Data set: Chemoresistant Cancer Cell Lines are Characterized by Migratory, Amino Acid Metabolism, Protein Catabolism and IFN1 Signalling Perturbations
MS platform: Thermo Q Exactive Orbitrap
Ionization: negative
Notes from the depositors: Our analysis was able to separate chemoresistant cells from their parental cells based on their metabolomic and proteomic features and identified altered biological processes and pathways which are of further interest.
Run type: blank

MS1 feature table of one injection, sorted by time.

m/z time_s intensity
767.7983 996 6.5e5
928.7147 996 5.6e5
163.9939 996 4.2e5
633.7968 998 5.1e5
362.8899 998 4.3e5
917.7198 999 5.2e5
198.8646 999 4.4e5
873.7602 999 4.7e5
140.9836 999 4.7e5
730.7834 1000 6.8e5
272.9059 1000 4.4e5
92.0675 1000 4.1e5
162.9739 1001 7.0e5
294.9574 1003 4.2e5
268.9091 1004 4.1e5
568.7896 1004 3.2e5
358.9081 1005 4.5e5
188.9159 1005 4.3e5
100.9965 1006 4.1e5
122.9532 1006 3.5e5
162.9823 1006 3.4e5
756.8051 1007 6.9e5
840.7855 1007 6.6e5
421.3785 1007 3.8e5
772.2411 1008 3.1e5
219.1751 1008 2.8e5
227.2013 1009 5.2e5
100.9750 1009 4.5e5
162.9739 1010 5.3e5
188.9667 1010 3.4e5
163.9940 1010 3.0e5
144.9869 1010 2.8e5
92.0672 1010 2.6e5
387.8516 1012 3.6e5
362.8908 1012 2.6e5
855.7279 1013 3.3e5
290.9315 1013 3.2e5
738.1125 1013 2.9e5
285.7990 1014 3.5e5
100.9726 1014 3.1e5
314.8732 1014 3.0e5
703.8242 1014 2.8e5
283.8008 1014 2.8e5
480.8523 1014 2.5e5
472.6293 1015 4.9e5
367.8564 1015 3.1e5
292.7499 1016 3.1e5
143.9912 1017 2.2e5
144.9950 1017 2.1e5
92.0681 1017 1.8e5
286.8736 1018 3.0e5
220.9019 1019 4.1e5
188.9669 1019 2.7e5
205.8645 1019 2.4e5
100.9955 1019 2.2e5
144.9539 1019 2.1e5
356.8602 1019 1.8e5
162.9354 1019 1.8e5
188.9737 1020 1.9e5
105.9389 1021 1.6e5
123.8979 1021 1.1e5
222.8986 1022 2.8e5
374.8348 1022 2.4e5
100.9970 1022 2.2e5
290.8696 1022 1.9e5
440.8099 1022 1.7e5
250.0360 1023 1.5e5
296.7803 1024 1.9e5
202.8996 1026 2.8e5
305.7626 1026 2.5e5
474.6276 1027 4.1e5
96.9772 1027 1.6e5
314.8733 1027 1.5e5
473.3103 1027 1.1e5
303.7303 1028 5.1e5
297.7657 1028 4.0e5
89.0242 1028 2.8e5
683.4372 1028 2.0e5
307.7260 1028 1.9e5
392.6623 1028 1.2e5
288.8705 1028 1.7e5
96.9879 1029 5.6e5
303.7648 1029 4.0e5
476.6260 1029 3.1e5
156.9428 1029 2.5e5
222.9146 1029 1.9e5
154.9302 1029 1.6e5
134.8466 1029 1.0e5
401.6630 1030 7.6e5
300.7582 1030 4.2e5
305.7281 1030 3.7e5
399.6651 1030 2.8e5
205.8003 1030 2.0e5
223.8096 1030 1.7e5
203.8028 1030 1.5e5
165.0190 1030 1.5e5
340.7115 1030 1.3e5
301.7324 1031 2.7e5
205.8163 1031 2.3e5
136.9278 1031 1.6e5
